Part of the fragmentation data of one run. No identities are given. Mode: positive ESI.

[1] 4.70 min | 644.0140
-----
644.0151: 1000
641.0081: 141
602.0350: 108
641.4996: 102
522.0137: 62
269.9402: 61
539.0540: 59
248.9202: 57
579.9321: 57
489.4471: 56
291.9287: 54
423.8872: 54
574.0261: 54
341.4185: 52
-----

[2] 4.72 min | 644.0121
-----
644.0117: 1000
602.0182: 130
641.5166: 100
641.0132: 89
622.0340: 49
429.4269: 41
581.9761: 35
254.9920: 33
346.9986: 33
476.8763: 32
478.9260: 32
604.9711: 29
314.9418: 28
551.0579: 28
-----

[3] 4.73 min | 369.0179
-----
311.9390: 1000
271.9309: 945
245.9402: 769
355.9534: 681
358.0196: 637
324.0253: 527
289.6998: 428
313.9392: 428
199.9074: 417
246.9208: 417
247.9408: 396
225.9699: 374
367.0439: 374
311.0327: 363
-----

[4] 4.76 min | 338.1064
-----
338.1112: 1000
315.0496: 301
299.0883: 285
250.9896: 260
233.0551: 236
98.9745: 228
265.1365: 220
309.1472: 220
81.0690: 211
116.9897: 187
283.0623: 187
218.1253: 179
175.0346: 171
219.0139: 171
-----

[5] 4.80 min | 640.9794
-----
602.0224: 1000
475.2144: 344
306.8205: 281
603.0174: 273
307.0347: 258
600.4633: 258
287.0509: 250
580.6062: 250
592.4376: 250
623.0214: 250
133.0869: 227
511.0005: 227
546.5645: 227
231.0372: 219
-----

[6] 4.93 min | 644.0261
-----
602.0302: 1000
641.0009: 572
462.4043: 361
304.1533: 293
622.1024: 256
240.8795: 248
537.9905: 248
564.5378: 248
453.8891: 241
313.0543: 211
496.1109: 211
534.9855: 211
273.0841: 196
312.1902: 196
-----

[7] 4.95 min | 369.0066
-----
349.0027: 1000
247.9321: 671
348.7478: 658
254.9140: 607
287.9448: 583
340.9087: 544
359.0203: 519
360.2557: 519
212.9102: 494
245.9380: 494
358.0151: 481
309.7257: 456
229.9242: 430
339.7434: 430
-----

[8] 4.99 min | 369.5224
-----
349.0063: 1000
247.9348: 674
154.9429: 512
240.9084: 453
93.0622: 372
283.1620: 372
317.8959: 372
355.9512: 372
95.0865: 349
328.9779: 349
331.9579: 349
363.0028: 349
363.2513: 349
308.1357: 337
-----

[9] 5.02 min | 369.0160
-----
348.0076: 1000
247.9306: 859
95.0847: 663
328.9992: 424
310.9650: 413
220.1777: 402
152.8922: 391
335.0596: 391
301.1068: 370
317.9870: 359
198.9697: 337
272.9651: 326
320.8132: 326
340.2408: 315
-----

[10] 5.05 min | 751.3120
-----
437.1989: 1000
438.1928: 316
602.0247: 136
523.6177: 114
232.8888: 102
247.0494: 102
247.9403: 97
439.1926: 97
514.4370: 97
693.9382: 94
158.1166: 89
692.1255: 89
682.2170: 86
525.0154: 80
-----

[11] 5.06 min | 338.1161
-----
338.1111: 1000
332.2232: 239
252.2067: 214
330.1714: 214
226.0278: 189
296.9578: 163
153.0952: 151
268.0929: 151
301.0961: 151
250.9573: 145
257.0459: 138
229.9194: 132
298.9593: 132
275.8906: 126
-----

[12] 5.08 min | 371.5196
-----
247.9353: 1000
358.0113: 1000
369.0295: 776
348.0118: 710
349.0070: 592
267.9425: 553
230.9118: 540
339.0008: 540
357.4415: 540
367.0167: 526
204.9686: 513
308.7002: 487
320.1477: 474
164.9779: 421
-----

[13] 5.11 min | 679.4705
-----
365.1382: 1000
428.7583: 709
288.9270: 636
668.1212: 636
265.0337: 582
614.3755: 527
437.1841: 509
634.0496: 491
229.1565: 455
239.1277: 455
268.2812: 455
278.8943: 455
308.0501: 455
311.0343: 455
-----

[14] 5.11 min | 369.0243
-----
247.9353: 1000
348.7523: 505
358.0074: 476
340.0014: 448
285.1273: 400
268.9330: 352
227.9324: 343
298.0012: 324
227.1426: 314
229.9225: 276
241.9902: 276
343.4065: 276
357.4332: 276
224.9864: 267
-----

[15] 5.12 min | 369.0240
-----
247.9368: 1000
246.9257: 358
328.7464: 345
248.9200: 321
358.0191: 291
348.6882: 224
284.9485: 218
207.0155: 194
227.0066: 188
293.8974: 188
100.9682: 182
351.9315: 182
269.9399: 164
288.9892: 164
-----

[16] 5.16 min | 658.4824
-----
117.0904: 1000
175.1318: 568
233.1797: 262
291.2091: 155
176.1378: 117
371.0404: 87
388.0972: 83
622.0332: 77
530.1740: 71
617.0562: 71
280.8394: 69
465.3384: 69
494.2522: 65
369.2784: 62
-----

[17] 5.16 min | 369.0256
-----
297.9909: 1000
271.9354: 707
267.6998: 533
328.9762: 507
348.7202: 480
158.9568: 467
212.9163: 467
317.0464: 467
328.0016: 453
309.2129: 427
196.9646: 413
315.9467: 413
301.1642: 400
304.9658: 400
-----

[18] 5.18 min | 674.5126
-----
674.5104: 1000
620.4932: 471
537.9827: 414
657.4975: 414
466.3407: 400
639.8085: 400
117.0901: 357
425.0394: 357
659.2427: 357
350.9228: 343
399.9595: 343
672.4501: 343
301.0974: 329
551.0474: 329
-----

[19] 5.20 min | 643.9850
-----
356.9497: 1000
602.0229: 948
641.5012: 868
237.0217: 842
457.0237: 816
640.9802: 816
306.9146: 763
246.9890: 737
365.1876: 737
535.7336: 737
540.0063: 737
558.3839: 737
438.9930: 711
523.4721: 711
-----

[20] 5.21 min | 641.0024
-----
582.0072: 1000
602.0240: 949
229.1644: 846
454.9207: 820
181.0037: 744
616.6204: 718
140.0699: 692
170.9974: 692
328.0004: 692
603.0009: 667
266.1615: 641
565.0141: 641
212.9083: 615
526.2599: 615
-----

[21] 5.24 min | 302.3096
-----
204.1245: 1000
250.0331: 732
117.0028: 634
221.8802: 634
190.9509: 586
230.0746: 586
99.9856: 561
230.9875: 561
283.0394: 561
285.3020: 561
242.0557: 537
300.2931: 537
284.2881: 488
282.1017: 439
-----

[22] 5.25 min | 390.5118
-----
349.0013: 1000
360.0146: 922
358.0185: 844
338.9918: 812
243.9354: 781
329.0107: 703
144.9851: 641
235.0847: 641
297.9910: 625
331.9081: 609
161.0751: 594
334.9215: 578
321.0655: 562
333.9388: 516
-----

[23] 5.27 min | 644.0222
-----
641.0034: 1000
556.5941: 426
641.5019: 426
260.0596: 352
321.0319: 352
515.0019: 352
401.9441: 315
137.9243: 278
614.5879: 278
226.0627: 250
580.0053: 250
246.9125: 241
506.4746: 241
562.9814: 241
-----

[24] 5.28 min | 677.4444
-----
677.4431: 1000
647.9522: 108
580.1527: 98
447.0742: 92
480.1957: 92
187.0160: 89
175.1367: 84
273.9653: 84
372.0907: 81
331.0327: 79
642.4926: 79
545.9208: 76
337.1024: 73
221.1397: 70
-----

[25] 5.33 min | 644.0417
-----
602.0275: 1000
448.1970: 866
641.0105: 866
482.2401: 711
540.0047: 711
534.8291: 654
575.6721: 635
245.9349: 616
287.9618: 616
452.4381: 616
574.2473: 577
600.9826: 577
249.0668: 539
253.9058: 539
-----

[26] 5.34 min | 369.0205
-----
268.2612: 1000
294.2655: 950
265.9530: 917
348.0052: 867
339.0048: 767
296.9520: 750
311.9458: 750
157.1875: 700
247.9400: 700
151.0183: 667
271.9301: 667
286.9318: 617
348.2984: 583
358.0134: 550
-----

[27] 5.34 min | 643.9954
-----
640.9645: 1000
622.0585: 630
524.8336: 520
319.0156: 480
635.6404: 480
641.0463: 480
244.9293: 452
603.0342: 425
567.0663: 411
144.9776: 370
387.9060: 370
595.3942: 356
365.0482: 342
578.0506: 301
-----

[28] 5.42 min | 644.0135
-----
644.0132: 1000
640.9996: 169
343.9138: 156
602.0150: 136
177.0268: 125
314.6642: 125
336.9534: 122
387.1448: 115
322.0848: 112
474.8085: 112
120.0816: 108
274.1038: 108
389.0376: 108
564.0484: 105
-----

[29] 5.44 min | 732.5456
-----
184.0732: 1000
545.9933: 516
729.0948: 376
414.8192: 355
677.0379: 355
732.5499: 355
255.1574: 333
508.2065: 333
333.1694: 323
393.9830: 312
603.6322: 312
396.4256: 301
312.9819: 290
577.0369: 269
-----

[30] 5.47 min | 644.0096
-----
644.0075: 1000
641.5031: 145
602.0118: 129
641.0030: 129
622.2789: 115
213.1380: 99
238.9293: 93
263.0157: 93
592.9225: 93
215.0912: 90
222.9827: 90
600.0882: 82
132.0216: 79
400.1329: 77
-----

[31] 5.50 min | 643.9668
-----
602.0248: 1000
641.0192: 987
354.2237: 474
562.0153: 474
539.0173: 434
568.4418: 434
372.9813: 408
641.9817: 408
320.9720: 369
324.0593: 369
513.0962: 369
621.9883: 369
180.9296: 355
173.0221: 342
-----

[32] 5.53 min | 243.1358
-----
243.1377: 1000
197.9976: 92
199.0601: 87
189.0745: 84
228.1584: 82
198.1420: 76
104.8602: 65
197.1500: 62
219.0007: 62
226.1816: 62
177.9849: 57
214.1581: 57
222.9387: 57
231.2232: 57
-----

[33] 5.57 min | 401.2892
-----
401.2904: 1000
377.0021: 506
378.0103: 252
367.0049: 248
399.3057: 229
332.1700: 167
369.0061: 167
357.0064: 160
133.9740: 144
179.0099: 141
249.9307: 118
199.0730: 108
339.2287: 108
177.9706: 105
-----

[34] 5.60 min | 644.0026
-----
644.0107: 1000
641.0214: 80
641.5109: 58
375.1458: 41
597.0547: 41
476.0921: 37
195.0237: 36
602.0358: 36
438.7670: 33
478.1982: 33
364.1826: 32
498.8165: 32
540.9355: 32
570.5180: 32
-----

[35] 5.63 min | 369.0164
-----
243.9344: 1000
327.9937: 851
369.0171: 787
204.9712: 766
321.8027: 745
245.9382: 702
270.0072: 702
358.0148: 702
318.0007: 681
348.0192: 660
287.2797: 638
238.9185: 575
348.7329: 575
220.9596: 532
-----

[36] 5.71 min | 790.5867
-----
184.0752: 1000
433.5041: 938
142.9995: 708
354.0296: 688
180.9284: 625
380.8592: 625
115.9655: 604
399.1437: 604
322.1476: 583
699.0909: 583
790.5784: 583
466.9669: 562
728.8901: 562
316.9616: 542
-----

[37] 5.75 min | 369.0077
-----
327.9609: 1000
229.9224: 804
245.9333: 804
353.9566: 804
289.9420: 765
227.9493: 726
108.0466: 686
354.0073: 686
248.0197: 667
351.0057: 667
274.9455: 647
210.9604: 608
347.9942: 608
317.9898: 588
-----

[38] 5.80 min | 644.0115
-----
644.0094: 1000
640.9873: 105
442.9518: 60
274.1271: 58
333.1945: 58
601.2903: 56
549.8455: 54
273.0942: 51
439.1194: 49
358.8080: 45
455.0530: 45
602.0110: 45
605.0279: 43
463.9506: 42
-----

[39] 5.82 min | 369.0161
-----
320.8400: 1000
305.9647: 918
298.2211: 775
250.9338: 755
123.9955: 673
267.2069: 673
348.9956: 673
355.9521: 673
328.7321: 653
344.1577: 653
194.9666: 612
328.9961: 612
367.0199: 612
328.0005: 592
-----

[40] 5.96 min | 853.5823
-----
853.5839: 1000
184.0707: 81
305.0164: 54
436.8855: 54
823.1234: 54
327.2068: 52
744.0333: 51
493.5213: 49
802.0165: 49
737.1494: 48
678.7236: 46
346.8098: 43
619.5602: 40
191.0441: 39
-----

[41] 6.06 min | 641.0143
-----
602.0222: 1000
619.0428: 417
138.0936: 323
624.3798: 292
140.9715: 271
263.9739: 271
625.2429: 260
232.8954: 250
378.0658: 250
580.0130: 250
486.8559: 240
606.2763: 240
284.9866: 229
314.8755: 229
-----

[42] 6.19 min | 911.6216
-----
911.6306: 1000
380.2191: 84
221.1317: 80
257.1400: 76
726.0734: 69
317.0732: 67
909.5097: 67
522.9654: 63
564.2073: 59
406.7543: 57
329.9290: 55
852.3387: 55
620.5710: 53
798.0744: 53
-----

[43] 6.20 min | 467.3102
-----
467.3108: 1000
150.9701: 104
253.0629: 104
281.9397: 104
334.0233: 88
284.9755: 81
232.1306: 78
294.9708: 75
400.0210: 75
176.1363: 71
99.9813: 68
316.2071: 68
136.9205: 65
270.9498: 65
-----

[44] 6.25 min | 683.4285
-----
683.4380: 1000
171.0648: 144
456.9695: 103
517.5903: 103
413.8437: 97
427.2159: 94
173.9285: 91
241.0628: 91
263.0067: 88
627.0259: 88
167.9574: 85
633.9731: 85
384.2472: 81
666.5413: 78
-----

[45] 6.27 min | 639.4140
-----
639.4118: 1000
157.1250: 91
135.1039: 81
447.2325: 76
90.0606: 72
352.8049: 72
636.4501: 65
123.0420: 61
566.9765: 61
607.3965: 61
222.1666: 59
271.1541: 59
602.0433: 59
611.0040: 59
-----

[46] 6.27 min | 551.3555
-----
551.3593: 1000
151.9573: 84
516.5258: 84
469.0746: 81
521.8914: 81
142.0618: 79
171.0333: 79
207.0309: 76
375.2424: 76
441.9986: 76
364.8042: 73
280.9112: 70
341.9071: 70
165.8991: 67
-----

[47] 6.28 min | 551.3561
-----
551.3514: 1000
468.2303: 75
520.0076: 70
207.9970: 68
525.1926: 66
428.4947: 63
472.0392: 63
238.1786: 59
253.0658: 59
549.6599: 57
298.3544: 54
328.7838: 54
420.0641: 54
199.0710: 52
-----

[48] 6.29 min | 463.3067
-----
463.3009: 1000
377.1752: 95
381.2996: 95
429.4988: 95
337.0204: 86
192.8977: 83
461.7975: 83
279.0793: 77
400.9703: 77
97.1025: 74
345.8146: 74
435.2907: 74
350.8751: 71
433.3682: 71
-----

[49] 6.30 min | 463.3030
-----
463.3025: 1000
408.7746: 78
341.3161: 59
260.9674: 58
84.0926: 56
415.1505: 56
204.9927: 53
397.0455: 49
427.2453: 47
418.4979: 46
242.2835: 44
435.8828: 44
413.1157: 42
413.0009: 41
-----

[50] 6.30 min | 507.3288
-----
507.3320: 1000
505.3171: 129
505.3486: 129
458.5266: 82
421.2775: 76
484.9583: 76
343.9920: 67
339.2861: 65
172.0579: 63
207.9980: 61
260.9753: 55
237.0184: 53
231.1230: 43
326.2740: 43
-----

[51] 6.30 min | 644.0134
-----
644.0125: 1000
441.1422: 100
221.0969: 86
365.2189: 80
602.0831: 80
576.2749: 78
593.0744: 78
640.3760: 78
590.5623: 69
199.0811: 66
245.9297: 66
504.8922: 66
575.5357: 66
589.5567: 66
-----

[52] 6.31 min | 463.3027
-----
463.3036: 1000
410.7171: 124
215.9972: 114
439.1841: 93
199.0881: 77
304.8630: 77
359.2133: 71
433.8483: 71
343.9817: 69
330.0401: 66
354.8527: 66
343.4225: 63
435.2907: 63
461.3929: 63
-----

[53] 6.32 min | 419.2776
-----
419.2771: 1000
372.2672: 132
396.4800: 125
121.0650: 119
226.9547: 96
229.0733: 84
371.1186: 77
217.9973: 68
226.9759: 68
251.9528: 68
273.8528: 68
348.9095: 64
321.1455: 61
349.1182: 61
-----

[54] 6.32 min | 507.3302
-----
507.3311: 1000
505.3490: 222
371.7718: 108
306.9722: 95
259.1172: 85
451.8166: 85
183.0686: 82
232.8537: 82
123.0028: 79
322.9012: 79
370.9341: 79
194.0178: 76
437.2922: 76
197.0251: 73
-----

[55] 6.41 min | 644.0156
-----
644.0140: 1000
233.1573: 54
208.0984: 52
341.0006: 48
441.1976: 48
322.1474: 47
587.1158: 45
641.0223: 44
156.0099: 40
501.0437: 40
594.0048: 40
311.0516: 38
324.0188: 35
439.9951: 35
-----

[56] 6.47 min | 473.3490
-----
473.3460: 1000
233.1705: 146
360.8815: 80
139.0200: 77
419.0343: 77
419.2292: 77
382.7439: 74
429.7678: 74
117.0907: 72
427.8137: 72
459.2321: 72
212.9586: 69
384.0210: 69
453.1518: 69
-----

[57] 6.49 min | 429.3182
-----
429.3229: 1000
414.0248: 130
226.9519: 109
395.2162: 93
89.0626: 88
289.0263: 86
390.0696: 86
175.0332: 80
427.3221: 78
183.0512: 75
280.9474: 75
358.8900: 73
363.2508: 70
112.1171: 67
-----

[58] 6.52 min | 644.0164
-----
644.0080: 1000
90.0647: 120
428.9084: 120
282.2985: 116
181.0552: 113
478.8820: 110
250.9615: 103
213.9586: 96
541.8474: 96
367.9256: 89
397.0454: 89
448.0226: 89
192.9276: 86
355.2602: 86
-----

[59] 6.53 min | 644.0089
-----
644.0125: 1000
317.0716: 73
246.9849: 69
141.0227: 67
226.9575: 67
246.9067: 65
264.1291: 65
342.9000: 65
635.2386: 65
642.4383: 63
133.0889: 61
290.0259: 61
311.9404: 59
320.9030: 59
-----

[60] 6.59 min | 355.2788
-----
355.2824: 1000
331.2927: 136
184.0720: 131
95.0163: 128
152.9405: 93
184.8208: 90
75.0258: 76
84.9324: 71
342.2107: 68
314.2699: 65
131.0901: 63
286.1712: 63
325.8697: 63
93.0385: 60
-----

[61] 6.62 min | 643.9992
-----
644.0084: 1000
474.9037: 101
547.8561: 96
391.2976: 85
379.0007: 76
143.0869: 73
173.1225: 73
217.0005: 73
158.0332: 70
211.0231: 68
535.2640: 68
587.0059: 65
358.7987: 62
600.8785: 62
-----

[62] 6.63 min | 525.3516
-----
525.3541: 1000
341.3024: 417
421.2704: 204
342.3075: 198
81.0307: 163
522.3420: 163
354.3160: 157
343.3083: 116
512.1428: 113
508.3083: 110
88.0362: 94
175.1345: 94
259.9186: 94
442.8563: 94
-----

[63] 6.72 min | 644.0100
-----
644.0107: 1000
615.5475: 110
540.0062: 103
478.9746: 94
641.4562: 94
128.9533: 88
383.8280: 85
577.8072: 85
416.3958: 81
158.9308: 78
264.9274: 78
410.4002: 78
497.2331: 78
286.8702: 75
-----

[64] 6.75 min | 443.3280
-----
412.2070: 1000
203.9725: 895
322.8954: 868
413.1678: 790
410.2455: 737
136.0554: 632
220.0501: 605
415.9685: 605
383.1734: 579
441.0111: 579
441.2896: 553
289.1341: 526
324.2148: 526
385.2184: 526
-----

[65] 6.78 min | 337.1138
-----
220.9591: 1000
292.0518: 878
287.1146: 667
272.8780: 606
335.2220: 606
203.0596: 545
-----

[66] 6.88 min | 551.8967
-----
157.1083: 1000
209.0801: 822
290.1759: 778
273.0321: 755
427.3328: 733
344.6718: 711
117.0935: 689
233.1799: 689
448.9884: 689
231.0955: 667
488.9624: 645
173.0229: 622
328.9238: 600
464.2213: 578
-----

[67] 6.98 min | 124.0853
-----
124.0879: 1000
115.9625: 81
84.0449: 78
116.9700: 76
83.0576: 52
-----

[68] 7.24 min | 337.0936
-----
121.0983: 1000
227.2007: 839
255.1302: 839
319.2202: 839
321.9505: 839
296.1128: 806
235.0781: 774
123.0123: 710
187.1793: 710
299.2054: 710
200.9529: 677
281.1031: 645
315.2178: 645
184.8865: 581
-----

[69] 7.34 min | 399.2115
-----
399.2079: 1000
378.0034: 305
115.9638: 149
262.9688: 136
377.0047: 129
123.1106: 119
356.9912: 119
311.9443: 115
133.9728: 108
242.1591: 108
323.8702: 108
366.9860: 108
367.9953: 105
101.0691: 102
-----

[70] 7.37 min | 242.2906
-----
107.9703: 1000
146.9815: 1000
198.9552: 808
-----

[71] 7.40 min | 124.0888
-----
124.0872: 1000
113.9651: 61
-----

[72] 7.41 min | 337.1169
-----
176.1266: 1000
163.1485: 970
80.9464: 818
133.0290: 788
135.0017: 788
212.0950: 758
318.1157: 728
295.0038: 637
124.0799: 606
207.0831: 545
286.0541: 545
170.0318: 485
219.0637: 485
222.9090: 485
-----

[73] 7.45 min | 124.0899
-----
124.0862: 1000
84.0431: 45
114.9456: 35
102.9546: 26
-----

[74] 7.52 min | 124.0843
-----
124.0864: 1000
115.9655: 71
80.0507: 55
107.0588: 47
-----

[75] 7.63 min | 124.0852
-----
124.0878: 1000
116.9742: 66
82.0630: 45
107.0628: 41
-----

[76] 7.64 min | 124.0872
-----
124.0865: 1000
107.0624: 49
-----

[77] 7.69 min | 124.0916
-----
116.9696: 1000
83.0624: 475
-----

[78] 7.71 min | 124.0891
-----
124.0870: 1000
97.0771: 41
102.9580: 30
116.9707: 30
-----

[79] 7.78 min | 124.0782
-----
116.9736: 1000
102.9470: 750
84.0546: 667
-----

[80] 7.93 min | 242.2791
-----
130.9663: 1000
120.0443: 800
184.8902: 750
212.8923: 700
219.0216: 650
225.1832: 450
225.0426: 425
-----

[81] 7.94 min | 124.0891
-----
124.0863: 1000
83.0593: 31
-----

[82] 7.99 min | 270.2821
-----
270.2813: 1000
262.8967: 62
133.0786: 58
108.0450: 51
241.2383: 40
83.0850: 35
264.9854: 35
134.9927: 34
254.2367: 32
194.0993: 31
80.9453: 29
230.1451: 28
-----

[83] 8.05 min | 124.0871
-----
124.0872: 1000
116.9700: 55
-----

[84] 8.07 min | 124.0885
-----
124.0872: 1000
83.0614: 39
112.9581: 37
115.9655: 25
-----

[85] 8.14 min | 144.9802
-----
121.9663: 1000
144.9768: 333
122.9742: 129
123.9625: 73
123.8377: 53
129.0199: 50
-----

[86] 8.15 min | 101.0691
-----
101.0709: 1000
98.0083: 76
80.0469: 57
93.0540: 47
-----

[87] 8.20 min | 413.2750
-----
352.0367: 1000
368.7989: 970
303.1617: 939
80.9446: 818
385.2806: 818
190.9097: 727
324.9300: 727
158.9668: 636
245.0768: 636
267.2732: 606
320.1557: 606
374.0555: 545
298.7964: 485
302.1402: 485
-----

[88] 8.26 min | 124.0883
-----
124.0867: 1000
83.0560: 31
99.0597: 26
116.9728: 19
84.0549: 18
-----

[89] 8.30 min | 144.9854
-----
121.9670: 1000
144.9829: 180
122.9691: 163
104.0473: 122
103.9571: 117
118.9646: 51
119.9741: 51
117.9567: 44
132.9619: 44
85.0389: 41
123.9664: 37
87.0177: 31
131.9582: 31
-----

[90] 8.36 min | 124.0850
-----
124.0875: 1000
107.0578: 10
97.0752: 8
-----

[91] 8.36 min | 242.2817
-----
242.2852: 1000
184.8871: 110
208.8844: 68
160.0872: 63
185.0952: 58
179.1440: 44
-----

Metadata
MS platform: impact
Sample: method: C18 reverse phase, ESI positive, Maxis Impact HD; run type: blank
Dataset: Malawi Legume Study
